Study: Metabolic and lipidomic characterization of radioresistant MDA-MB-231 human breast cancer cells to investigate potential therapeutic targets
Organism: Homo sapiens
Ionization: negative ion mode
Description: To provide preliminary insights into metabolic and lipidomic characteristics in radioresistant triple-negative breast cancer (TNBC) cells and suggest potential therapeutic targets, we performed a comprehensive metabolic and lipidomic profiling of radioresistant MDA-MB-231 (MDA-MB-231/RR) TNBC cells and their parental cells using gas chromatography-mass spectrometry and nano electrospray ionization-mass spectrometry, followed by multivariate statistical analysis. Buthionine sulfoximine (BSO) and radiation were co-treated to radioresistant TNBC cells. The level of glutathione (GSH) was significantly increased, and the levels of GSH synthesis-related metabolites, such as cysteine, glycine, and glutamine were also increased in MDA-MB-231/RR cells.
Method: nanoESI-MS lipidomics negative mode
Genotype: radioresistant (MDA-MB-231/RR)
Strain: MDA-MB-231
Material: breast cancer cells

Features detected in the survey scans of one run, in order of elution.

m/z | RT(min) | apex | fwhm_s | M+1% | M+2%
1065.4 | 1.03 | 3.5e3 | 7 | - | -
810.4 | 1.03 | 4.3e3 | 11 | - | -
540.1 | 1.03 | 4.0e3 | 11 | - | -
810.0 | 1.03 | 3.9e3 | 18 | - | -
750.5 | 1.03 | 3.9e3 | 4 | - | -
1060.8 | 1.03 | 3.3e3 | 3 | - | -
550.3 | 1.03 | 3.2e3 | 1 | - | -
791.5 | 1.03 | 3.1e3 | 6 | - | -
1064.1 | 1.03 | 3.0e3 | 5 | 96 | -
836.2 | 1.03 | 3.0e3 | 8 | - | -
608.5 | 1.04 | 7.1e3 | 23 | - | -
613.3 | 1.04 | 6.6e3 | 12 | - | -
540.1 | 1.04 | 4.4e3 | 13 | - | -
640.0 | 1.04 | 3.9e3 | 6 | - | -
549.1 | 1.04 | 3.1e3 | 10 | - | -
622.2 | 1.04 | 2.9e3 | 9 | - | -
582.5 | 1.04 | 6.3e3 | 12 | - | -
597.3 | 1.04 | 4.7e3 | 4 | - | -
591.8 | 1.04 | 4.7e3 | 3 | - | -
599.9 | 1.04 | 4.1e3 | 9 | - | -
832.1 | 1.04 | 3.5e3 | 14 | - | -
865.4 | 1.04 | 3.2e3 | 6 | - | -
887.6 | 1.04 | 5.0e3 | 5 | - | -
720.6 | 1.04 | 3.8e3 | 2 | - | -
1067.2 | 1.04 | 3.7e3 | 4 | - | -
817.5 | 1.04 | 2.9e3 | 2 | - | -
550.1 | 1.04 | 4.8e3 | 9 | - | -
606.5 | 1.04 | 4.8e3 | 12 | - | -
607.6 | 1.04 | 4.3e3 | 5 | - | -
569.0 | 1.04 | 3.5e3 | 11 | - | -
845.6 | 1.04 | 2.8e3 | 3 | - | -
535.9 | 1.05 | 6.5e3 | 10 | - | -
595.2 | 1.05 | 6.3e3 | 12 | - | -
539.1 | 1.05 | 5.9e3 | 10 | - | -
784.3 | 1.05 | 4.8e3 | 11 | - | -
538.2 | 1.05 | 4.8e3 | 10 | - | -
556.5 | 1.05 | 4.5e3 | 5 | - | -
597.8 | 1.05 | 3.6e3 | 5 | - | -
721.5 | 1.05 | 3.4e3 | 1 | - | -
1062.7 | 1.05 | 3.4e3 | 4 | - | -
1012.6 | 1.05 | 3.1e3 | 8 | 89 | -
628.3 | 1.05 | 2.8e3 | 8 | - | -
611.0 | 1.05 | 7.0e3 | 6 | - | -
614.0 | 1.05 | 5.5e3 | 4 | - | -
576.1 | 1.05 | 5.1e3 | 10 | - | -
758.4 | 1.05 | 4.6e3 | 9 | - | -
722.6 | 1.05 | 3.9e3 | 7 | - | -
579.1 | 1.05 | 3.8e3 | 8 | - | -
581.1 | 1.05 | 3.6e3 | 6 | - | -
774.4 | 1.05 | 3.4e3 | 5 | - | -
1042.5 | 1.05 | 3.2e3 | 3 | 73 | -
746.5 | 1.05 | 3.0e3 | 2 | - | -
766.7 | 1.05 | 2.9e3 | 1 | - | -
559.8 | 1.05 | 5.7e3 | 2 | - | -
807.2 | 1.05 | 5.1e3 | 1 | - | -
750.6 | 1.05 | 4.3e3 | 3 | - | -
665.9 | 1.05 | 3.7e3 | 3 | - | -
549.3 | 1.05 | 3.3e3 | 10 | - | -
549.2 | 1.05 | 2.8e3 | 5 | - | -
761.3 | 1.05 | 6.9e3 | 14 | - | -
565.6 | 1.05 | 6.9e3 | 1 | - | -
558.9 | 1.05 | 6.2e3 | 6 | - | -
582.8 | 1.05 | 6.1e3 | 2 | - | -
784.1 | 1.05 | 5.0e3 | 13 | - | -
558.1 | 1.05 | 4.6e3 | 6 | - | -
834.6 | 1.05 | 4.1e3 | 4 | - | -
626.2 | 1.05 | 3.6e3 | 7 | 62 | -
534.6 | 1.05 | 6.8e3 | 1 | - | -
587.5 | 1.05 | 5.7e3 | 2 | - | -
593.4 | 1.05 | 4.8e3 | 4 | - | -
835.3 | 1.05 | 3.6e3 | 4 | - | -
592.1 | 1.06 | 6.5e3 | 7 | - | -
607.0 | 1.06 | 6.1e3 | 9 | - | -
591.8 | 1.06 | 4.7e3 | 3 | - | -
863.6 | 1.06 | 4.4e3 | 7 | 62 | -
809.7 | 1.06 | 4.1e3 | 12 | - | -
773.5 | 1.06 | 3.4e3 | 8 | - | -
667.1 | 1.06 | 3.3e3 | 5 | - | -
1038.6 | 1.06 | 3.3e3 | 10 | 102 | -
641.1 | 1.06 | 3.1e3 | 10 | - | -
883.6 | 1.06 | 3.0e3 | 2 | - | -
558.7 | 1.06 | 6.8e3 | 7 | - | -
595.7 | 1.06 | 3.9e3 | 3 | - | -
591.1 | 1.06 | 3.8e3 | 2 | - | -
576.9 | 1.06 | 3.6e3 | 7 | - | -
1014.3 | 1.06 | 2.9e3 | 3 | - | -
748.6 | 1.06 | 5.9e3 | 6 | 44 | -
575.9 | 1.06 | 4.7e3 | 4 | - | -
775.6 | 1.06 | 4.1e3 | 11 | - | -
834.2 | 1.06 | 3.9e3 | 9 | - | -
831.1 | 1.06 | 3.5e3 | 5 | - | -
598.6 | 1.06 | 3.3e3 | 6 | - | -
589.5 | 1.06 | 3.1e3 | 2 | - | -
614.0 | 1.06 | 5.8e3 | 4 | - | -
552.2 | 1.06 | 4.8e3 | 9 | - | -
556.8 | 1.06 | 4.0e3 | 3 | - | -
1014.5 | 1.06 | 3.0e3 | 7 | - | -
666.2 | 1.06 | 6.3e3 | 8 | - | -
590.1 | 1.06 | 5.7e3 | 9 | - | -
806.2 | 1.06 | 4.3e3 | 5 | - | -
569.2 | 1.06 | 3.9e3 | 7 | - | -
804.6 | 1.06 | 3.4e3 | 3 | - | -
721.6 | 1.06 | 3.3e3 | 3 | - | -
838.5 | 1.06 | 3.0e3 | 3 | - | -
844.3 | 1.06 | 3.0e3 | 3 | - | -
809.1 | 1.07 | 4.8e3 | 11 | 67 | -
1067.5 | 1.07 | 4.0e3 | 13 | - | -
540.2 | 1.07 | 3.3e3 | 4 | - | -
666.4 | 1.07 | 5.4e3 | 2 | - | -
792.5 | 1.07 | 4.7e3 | 3 | - | -
631.2 | 1.07 | 4.3e3 | 4 | - | -
785.1 | 1.07 | 7.1e3 | 2 | - | -
600.0 | 1.07 | 4.8e3 | 12 | - | -
630.7 | 1.07 | 4.3e3 | 18 | - | -
551.1 | 1.07 | 4.2e3 | 6 | - | -
818.4 | 1.07 | 5.8e3 | 7 | - | -
766.5 | 1.07 | 4.3e3 | 8 | - | -
579.3 | 1.07 | 4.1e3 | 18 | - | -
1039.1 | 1.07 | 2.9e3 | 4 | - | -
764.5 | 1.07 | 2.9e3 | 5 | - | -
1060.0 | 1.07 | 2.9e3 | 1 | 86 | -
567.4 | 1.08 | 5.1e3 | 5 | - | -
805.4 | 1.08 | 3.8e3 | 3 | - | -
776.7 | 1.08 | 3.7e3 | 3 | - | -
626.2 | 1.08 | 3.5e3 | 5 | - | -
667.2 | 1.08 | 3.5e3 | 6 | - | -
510.3 | 1.08 | 3.2e3 | 12 | - | -
844.6 | 1.08 | 3.0e3 | 3 | - | -
816.7 | 1.08 | 2.8e3 | 2 | - | -
588.1 | 1.08 | 5.7e3 | 7 | - | -
609.7 | 1.08 | 5.5e3 | 3 | - | -
818.7 | 1.08 | 5.0e3 | 1 | - | -
835.6 | 1.08 | 4.1e3 | 8 | - | -
580.6 | 1.08 | 3.4e3 | 2 | - | -
1085.7 | 1.08 | 3.0e3 | 11 | - | -
831.4 | 1.08 | 2.9e3 | 4 | - | -
1088.0 | 1.08 | 2.8e3 | 18 | - | -
885.3 | 1.08 | 6.4e3 | 1 | - | -
615.5 | 1.08 | 5.2e3 | 3 | - | -
597.3 | 1.08 | 4.7e3 | 6 | - | -
718.8 | 1.08 | 4.3e3 | 1 | - | -
593.2 | 1.08 | 3.8e3 | 7 | - | -
599.4 | 1.08 | 3.3e3 | 13 | - | -
746.5 | 1.08 | 3.2e3 | 4 | - | -
816.4 | 1.08 | 3.2e3 | 12 | - | -
631.4 | 1.08 | 3.1e3 | 2 | - | -
644.2 | 1.08 | 3.1e3 | 3 | - | -
1089.7 | 1.08 | 2.9e3 | 8 | - | -
636.2 | 1.08 | 2.8e3 | 2 | - | -
863.6 | 1.08 | 5.2e3 | 7 | - | -
836.5 | 1.08 | 3.8e3 | 11 | - | -
766.7 | 1.08 | 3.3e3 | 2 | - | -
1054.9 | 1.08 | 2.9e3 | 1 | - | -
577.6 | 1.08 | 5.0e3 | 3 | - | -
806.9 | 1.08 | 4.1e3 | 3 | - | -
615.1 | 1.08 | 3.9e3 | 9 | - | -
551.1 | 1.08 | 3.9e3 | 4 | - | -
1063.3 | 1.08 | 3.3e3 | 13 | - | -
836.5 | 1.08 | 3.2e3 | 8 | - | -
623.5 | 1.08 | 2.8e3 | 2 | - | -
816.2 | 1.08 | 2.8e3 | 2 | - | -
887.7 | 1.09 | 5.5e3 | 9 | - | -
632.1 | 1.09 | 5.2e3 | 3 | - | -
1066.6 | 1.09 | 4.0e3 | 8 | - | -
588.8 | 1.09 | 3.6e3 | 2 | - | -
783.8 | 1.09 | 4.6e3 | 9 | - | -
819.5 | 1.09 | 4.5e3 | 10 | 48 | -
558.0 | 1.09 | 4.2e3 | 7 | - | -
1068.8 | 1.09 | 4.1e3 | 4 | - | -
604.9 | 1.09 | 3.4e3 | 6 | - | -
886.6 | 1.09 | 6.0e3 | 7 | - | -
580.3 | 1.09 | 5.8e3 | 8 | - | -
580.6 | 1.09 | 3.2e3 | 1 | - | -
510.1 | 1.09 | 3.1e3 | 5 | - | -
608.0 | 1.09 | 6.8e3 | 12 | - | -
589.9 | 1.09 | 3.9e3 | 2 | - | -
883.5 | 1.09 | 3.4e3 | 4 | - | -
750.6 | 1.09 | 3.3e3 | 1 | 76 | -
559.9 | 1.09 | 3.0e3 | 1 | - | -
1084.6 | 1.09 | 2.9e3 | 3 | - | -
1084.2 | 1.09 | 2.8e3 | 1 | - | -
611.8 | 1.09 | 6.1e3 | 5 | - | -
1062.3 | 1.09 | 4.1e3 | 1 | - | -
628.0 | 1.09 | 3.1e3 | 2 | - | -
533.0 | 1.09 | 3.0e3 | 6 | - | -
764.5 | 1.09 | 2.8e3 | 8 | - | -
790.5 | 1.10 | 6.2e3 | 6 | - | -
618.1 | 1.10 | 4.0e3 | 7 | - | -
576.6 | 1.10 | 3.4e3 | 4 | - | -
887.9 | 1.10 | 3.4e3 | 2 | - | -
600.5 | 1.10 | 3.1e3 | 5 | - | -
863.9 | 1.10 | 2.9e3 | 1 | - | -
1038.9 | 1.10 | 2.9e3 | 2 | - | -
654.4 | 1.10 | 2.8e3 | 7 | - | -
635.3 | 1.10 | 2.8e3 | 11 | - | -
539.3 | 1.10 | 6.0e3 | 6 | 52 | -
836.8 | 1.10 | 3.9e3 | 2 | - | -
1068.5 | 1.10 | 3.3e3 | 2 | - | -
1086.4 | 1.10 | 3.2e3 | 3 | - | -
1040.2 | 1.10 | 3.2e3 | 9 | - | -
533.1 | 1.10 | 2.9e3 | 11 | - | -
605.5 | 1.10 | 2.8e3 | 2 | - | -
592.3 | 1.10 | 6.5e3 | 4 | - | -
606.9 | 1.10 | 6.4e3 | 10 | - | -
583.5 | 1.10 | 5.7e3 | 4 | - | -
511.0 | 1.10 | 4.6e3 | 11 | - | -
557.1 | 1.10 | 4.3e3 | 1 | - | -
613.5 | 1.10 | 4.0e3 | 1 | - | -
835.8 | 1.10 | 3.5e3 | 4 | - | -
1042.7 | 1.10 | 3.5e3 | 1 | - | -
745.6 | 1.10 | 2.8e3 | 3 | - | -
718.6 | 1.10 | 6.4e3 | 5 | - | -
1067.8 | 1.10 | 4.6e3 | 6 | - | -
538.1 | 1.10 | 4.5e3 | 7 | - | -
569.2 | 1.10 | 3.3e3 | 5 | 56 | -
628.2 | 1.10 | 2.9e3 | 6 | - | -
612.9 | 1.11 | 5.7e3 | 13 | - | -
598.2 | 1.11 | 4.5e3 | 14 | - | -
534.1 | 1.11 | 3.9e3 | 8 | - | -
539.9 | 1.11 | 3.4e3 | 1 | - | -
512.1 | 1.11 | 3.4e3 | 5 | - | -
744.6 | 1.11 | 3.3e3 | 8 | - | -
812.4 | 1.11 | 2.8e3 | 7 | - | -
643.0 | 1.11 | 2.8e3 | 8 | - | -
790.4 | 1.11 | 6.8e3 | 7 | - | -
558.4 | 1.11 | 4.8e3 | 3 | - | -
837.8 | 1.11 | 2.8e3 | 2 | 71 | -
627.1 | 1.11 | 2.8e3 | 4 | - | -
808.6 | 1.11 | 6.0e3 | 14 | - | -
614.3 | 1.11 | 5.3e3 | 5 | - | -
595.9 | 1.11 | 4.9e3 | 1 | - | -
1066.9 | 1.11 | 4.1e3 | 12 | - | -
1038.7 | 1.11 | 3.6e3 | 6 | - | -
1036.0 | 1.11 | 2.9e3 | 1 | - | -
1069.5 | 1.11 | 2.9e3 | 5 | 78 | -
886.7 | 1.11 | 6.4e3 | 2 | - | -
567.1 | 1.11 | 5.9e3 | 13 | - | -
808.7 | 1.11 | 5.8e3 | 9 | - | -
588.0 | 1.11 | 5.7e3 | 14 | - | -
582.0 | 1.11 | 5.4e3 | 7 | - | -
748.6 | 1.11 | 5.4e3 | 4 | - | -
556.8 | 1.11 | 4.6e3 | 3 | - | -
630.3 | 1.11 | 4.6e3 | 10 | 64 | -
719.6 | 1.11 | 4.4e3 | 10 | - | -
835.5 | 1.11 | 4.2e3 | 5 | - | -
805.7 | 1.11 | 4.1e3 | 14 | - | -
591.1 | 1.11 | 4.1e3 | 4 | - | -
819.6 | 1.11 | 3.7e3 | 3 | - | -
581.1 | 1.11 | 3.7e3 | 7 | - | -
818.0 | 1.11 | 3.2e3 | 1 | - | -
844.4 | 1.11 | 3.1e3 | 6 | 85 | -
745.6 | 1.11 | 2.8e3 | 2 | - | -
606.7 | 1.12 | 5.9e3 | 2 | - | -
766.5 | 1.12 | 3.3e3 | 3 | 63 | -
883.6 | 1.12 | 2.8e3 | 5 | - | -
609.8 | 1.12 | 6.0e3 | 3 | - | -
632.9 | 1.12 | 4.9e3 | 9 | - | -
624.2 | 1.12 | 3.6e3 | 5 | 65 | -
540.2 | 1.12 | 3.6e3 | 2 | - | -
888.7 | 1.12 | 3.1e3 | 2 | - | -
1096.4 | 1.12 | 3.0e3 | 2 | - | -
582.8 | 1.12 | 7.0e3 | 6 | - | -
595.2 | 1.12 | 6.7e3 | 13 | - | -
580.3 | 1.12 | 4.7e3 | 2 | - | -
559.7 | 1.12 | 4.0e3 | 3 | - | -
791.3 | 1.12 | 3.3e3 | 1 | - | -
1089.0 | 1.12 | 3.3e3 | 10 | - | -
782.2 | 1.12 | 2.8e3 | 5 | - | -
561.6 | 1.12 | 5.9e3 | 2 | - | -
560.7 | 1.12 | 5.5e3 | 1 | - | -
1068.7 | 1.12 | 4.5e3 | 7 | - | -
576.3 | 1.12 | 4.1e3 | 3 | - | -
750.6 | 1.12 | 4.0e3 | 7 | - | -
758.4 | 1.12 | 3.9e3 | 3 | - | -
1070.6 | 1.12 | 2.9e3 | 3 | 64 | -
837.5 | 1.12 | 2.8e3 | 4 | - | -
582.3 | 1.13 | 6.0e3 | 5 | - | -
617.0 | 1.13 | 4.2e3 | 8 | - | -
640.0 | 1.13 | 4.0e3 | 3 | - | -
606.2 | 1.13 | 3.9e3 | 7 | - | -
568.1 | 1.13 | 7.0e3 | 12 | - | -
721.5 | 1.13 | 3.5e3 | 7 | - | -
626.0 | 1.13 | 3.4e3 | 3 | - | -
1042.2 | 1.13 | 3.2e3 | 14 | - | -
861.7 | 1.13 | 3.2e3 | 7 | - | -
551.7 | 1.13 | 2.8e3 | 3 | - | -
833.4 | 1.13 | 4.3e3 | 6 | - | -
508.8 | 1.13 | 3.4e3 | 3 | - | -
748.6 | 1.13 | 5.0e3 | 4 | - | -
577.4 | 1.13 | 4.1e3 | 4 | - | -
832.6 | 1.13 | 3.4e3 | 5 | - | -
762.7 | 1.13 | 3.4e3 | 1 | - | -
746.5 | 1.13 | 2.8e3 | 13 | - | -
1089.3 | 1.13 | 2.8e3 | 5 | - | -
610.4 | 1.13 | 6.7e3 | 3 | - | -
539.4 | 1.13 | 5.1e3 | 2 | - | -
534.2 | 1.13 | 4.4e3 | 6 | - | -
1040.6 | 1.13 | 4.2e3 | 9 | 74 | -
865.5 | 1.13 | 2.9e3 | 3 | 62 | -
1064.8 | 1.14 | 4.0e3 | 9 | 100 | -
552.1 | 1.14 | 3.6e3 | 10 | - | -
569.3 | 1.14 | 3.6e3 | 9 | 49 | -
644.1 | 1.14 | 3.3e3 | 7 | - | -
833.8 | 1.14 | 3.2e3 | 9 | - | -
818.7 | 1.14 | 3.2e3 | 1 | - | -
886.3 | 1.14 | 3.2e3 | 1 | - | -
1034.6 | 1.14 | 2.8e3 | 4 | - | -
749.6 | 1.14 | 3.6e3 | 5 | - | -
774.5 | 1.14 | 3.3e3 | 11 | - | -
1090.3 | 1.14 | 2.9e3 | 10 | - | -
818.4 | 1.14 | 5.3e3 | 6 | - | -
592.5 | 1.14 | 4.3e3 | 1 | - | -
549.9 | 1.14 | 4.3e3 | 2 | - | -
588.2 | 1.14 | 4.2e3 | 3 | - | -
558.1 | 1.14 | 4.1e3 | 3 | - | -
1069.8 | 1.14 | 2.9e3 | 13 | - | -
911.7 | 1.14 | 2.8e3 | 2 | - | -
560.8 | 1.14 | 6.2e3 | 4 | - | -
592.1 | 1.14 | 5.6e3 | 8 | 40 | -
666.2 | 1.14 | 5.2e3 | 3 | 61 | -
611.7 | 1.14 | 4.8e3 | 2 | - | -
560.2 | 1.14 | 4.7e3 | 11 | - | -
579.1 | 1.14 | 4.6e3 | 12 | - | -
1064.1 | 1.14 | 3.4e3 | 9 | - | -
604.8 | 1.14 | 3.2e3 | 7 | - | -
631.8 | 1.15 | 5.1e3 | 2 | - | -
1066.9 | 1.15 | 4.5e3 | 3 | - | -
887.8 | 1.15 | 4.3e3 | 1 | 90 | -
784.4 | 1.15 | 3.7e3 | 6 | - | -
1042.6 | 1.15 | 3.5e3 | 5 | - | -
551.5 | 1.15 | 3.3e3 | 6 | - | -
888.6 | 1.15 | 3.2e3 | 9 | - | -
556.1 | 1.15 | 3.1e3 | 2 | - | -
804.6 | 1.15 | 3.0e3 | 6 | - | -
638.0 | 1.15 | 2.9e3 | 11 | - | -
588.7 | 1.15 | 2.8e3 | 2 | - | -
761.4 | 1.15 | 5.7e3 | 16 | - | -
580.1 | 1.15 | 5.0e3 | 6 | - | -
597.2 | 1.15 | 4.4e3 | 7 | - | -
557.4 | 1.15 | 4.3e3 | 6 | - | -
613.5 | 1.15 | 4.0e3 | 7 | - | -
578.8 | 1.15 | 3.8e3 | 6 | - | -
1062.0 | 1.15 | 3.3e3 | 12 | 95 | -
721.6 | 1.15 | 3.1e3 | 6 | - | -
604.8 | 1.15 | 3.0e3 | 9 | - | -
626.4 | 1.15 | 2.8e3 | 1 | - | -
509.1 | 1.15 | 5.2e3 | 18 | - | -
759.1 | 1.15 | 4.8e3 | 4 | - | -
639.7 | 1.15 | 4.4e3 | 4 | - | -
1068.3 | 1.15 | 3.4e3 | 2 | - | -
1040.9 | 1.15 | 4.6e3 | 4 | - | -
1065.4 | 1.15 | 3.4e3 | 4 | - | -
745.6 | 1.15 | 3.2e3 | 3 | - | -
586.2 | 1.15 | 7.1e3 | 3 | - | -
863.7 | 1.15 | 6.1e3 | 3 | - | -
628.4 | 1.15 | 3.5e3 | 5 | 54 | -
1014.5 | 1.15 | 3.1e3 | 5 | - | -
639.1 | 1.15 | 3.1e3 | 6 | - | -
886.6 | 1.16 | 6.0e3 | 2 | - | -
590.4 | 1.16 | 4.8e3 | 3 | - | -
819.5 | 1.16 | 4.5e3 | 5 | - | -
550.2 | 1.16 | 4.4e3 | 9 | - | -
575.7 | 1.16 | 4.0e3 | 2 | - | -
762.4 | 1.16 | 3.7e3 | 1 | - | -
766.5 | 1.16 | 3.0e3 | 5 | 61 | -
1086.5 | 1.16 | 2.8e3 | 8 | - | -
582.4 | 1.16 | 6.5e3 | 13 | - | -
590.2 | 1.16 | 5.2e3 | 7 | - | -
600.2 | 1.16 | 4.1e3 | 6 | - | -
629.8 | 1.16 | 3.1e3 | 3 | - | -
1089.9 | 1.16 | 3.1e3 | 3 | 71 | -
667.1 | 1.16 | 2.8e3 | 3 | - | -
567.0 | 1.16 | 5.6e3 | 9 | - | -
776.6 | 1.16 | 3.5e3 | 7 | - | -
722.6 | 1.16 | 3.3e3 | 3 | - | -
865.5 | 1.16 | 2.9e3 | 3 | - | -
558.9 | 1.16 | 7.1e3 | 15 | - | -
808.2 | 1.16 | 6.1e3 | 3 | - | -
807.1 | 1.16 | 5.8e3 | 7 | - | -
615.5 | 1.16 | 5.3e3 | 7 | - | -
551.0 | 1.16 | 4.1e3 | 6 | - | -
749.6 | 1.16 | 3.9e3 | 4 | - | -
579.7 | 1.16 | 3.3e3 | 6 | - | -
656.0 | 1.16 | 2.8e3 | 5 | - | -
787.5 | 1.16 | 6.5e3 | 1 | - | -
595.4 | 1.16 | 4.7e3 | 1 | - | -
632.3 | 1.16 | 4.6e3 | 22 | - | -
624.3 | 1.16 | 3.4e3 | 1 | 52 | -
1042.7 | 1.16 | 2.9e3 | 2 | - | -
808.9 | 1.17 | 6.0e3 | 7 | - | -
666.2 | 1.17 | 5.9e3 | 3 | - | -
835.6 | 1.17 | 4.9e3 | 7 | - | -
834.5 | 1.17 | 4.6e3 | 7 | - | -
597.8 | 1.17 | 4.2e3 | 4 | - | -
1065.9 | 1.17 | 3.8e3 | 5 | - | -
719.6 | 1.17 | 3.8e3 | 10 | - | -
556.5 | 1.17 | 3.7e3 | 4 | - | -
775.7 | 1.17 | 3.1e3 | 4 | - | -
1088.5 | 1.17 | 2.9e3 | 6 | 84 | -
552.2 | 1.17 | 5.0e3 | 7 | - | -
